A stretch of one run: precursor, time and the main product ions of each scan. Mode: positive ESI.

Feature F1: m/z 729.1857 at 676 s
OTHER PEAKS [<10%] | 540.403 687.174 689.243 705.857 706.289 706.343 706.723 706.781 707.856 725.531 725.860 726.192 726.522
MAIN PEAKS [>10%] | 706.186 706.521 706.856 707.190 707.529

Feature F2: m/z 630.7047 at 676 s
MAIN PEAKS [>10%] | 89.066 115.083 173.118 189.059 201.142 226.967 319.189 365.240 417.284 432.309 445.306 475.369 503.337 525.370 541.929 554.406 629.121 630.702

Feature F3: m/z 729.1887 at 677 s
OTHER PEAKS [<10%] | 438.308 641.717 705.773 706.945 707.527 707.936 710.991 726.208 726.868 727.216
MAIN PEAKS [>10%] | 706.190 706.524 706.859 707.190 707.869 725.538 725.871 726.539

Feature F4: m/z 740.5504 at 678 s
OTHER PEAKS [<10%] | 331.222 402.278 431.308 447.316 460.331 467.824 496.349 583.427 689.512 712.545 720.867 721.203 721.472 721.534 736.880 737.028 737.535
MAIN PEAKS [>10%] | 740.550

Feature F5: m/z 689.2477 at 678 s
MAIN PEAKS [>10%] | 99.089 108.094 175.144 267.860 345.224 447.318 468.340 505.362 620.106 621.447 625.793 665.980 686.174 686.497 686.832 687.171 687.505 689.249

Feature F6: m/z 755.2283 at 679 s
OTHER PEAKS [<10%] | 117.098 395.273 424.795 447.319 453.320 453.824 505.363 511.367 540.388 540.891 679.502 706.191 706.860 707.195 707.523 707.866
MAIN PEAKS [>10%] | 706.524 755.229

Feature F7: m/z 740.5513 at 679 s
OTHER PEAKS [<10%] | 157.113 179.121 233.188 373.255 375.257 389.275 409.288 438.319 460.322 489.355 518.890 605.444 720.864 736.793 736.904 737.049 737.547
MAIN PEAKS [>10%] | 740.551

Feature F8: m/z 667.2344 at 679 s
OTHER PEAKS [<10%] | 227.050 371.265 380.261 402.935 425.297 467.830 488.843 496.867 512.355 533.391 540.392 572.085 620.440 652.459 664.502
MAIN PEAKS [>10%] | 470.319 663.726 667.235

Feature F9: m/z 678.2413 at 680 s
MAIN PEAKS [>10%] | 164.063 166.098 175.039 381.250 381.771 403.269 417.779 424.828 431.800 496.410 505.347 569.904 570.913 584.436 621.458 630.453 637.341 678.243

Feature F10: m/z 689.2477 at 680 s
MAIN PEAKS [>10%] | 79.071 217.087 233.185 243.182 313.224 319.724 413.264 417.291 447.314 467.348 499.951 563.403 629.460 685.110 686.844 687.180 687.512 689.246

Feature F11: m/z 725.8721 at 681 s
OTHER PEAKS [<10%] | 389.276 409.284 438.311 438.822 447.315 467.334 563.416 605.428 621.456 706.113 707.529 722.209 723.003
MAIN PEAKS [>10%] | 706.195 706.523 706.861 707.189 725.873

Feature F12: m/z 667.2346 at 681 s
OTHER PEAKS [<10%] | 87.051 219.157 316.196 343.888 378.267 416.966 446.320 495.350 511.489 533.381 563.394 635.469 655.413 657.984
MAIN PEAKS [>10%] | 115.084 518.368 663.742 667.234

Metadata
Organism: Mus musculus
Instrument: maXis
Material: feces
Treatment: GOS in drinking water
Treatment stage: Treatment
Time: day of treatment: d3
Method: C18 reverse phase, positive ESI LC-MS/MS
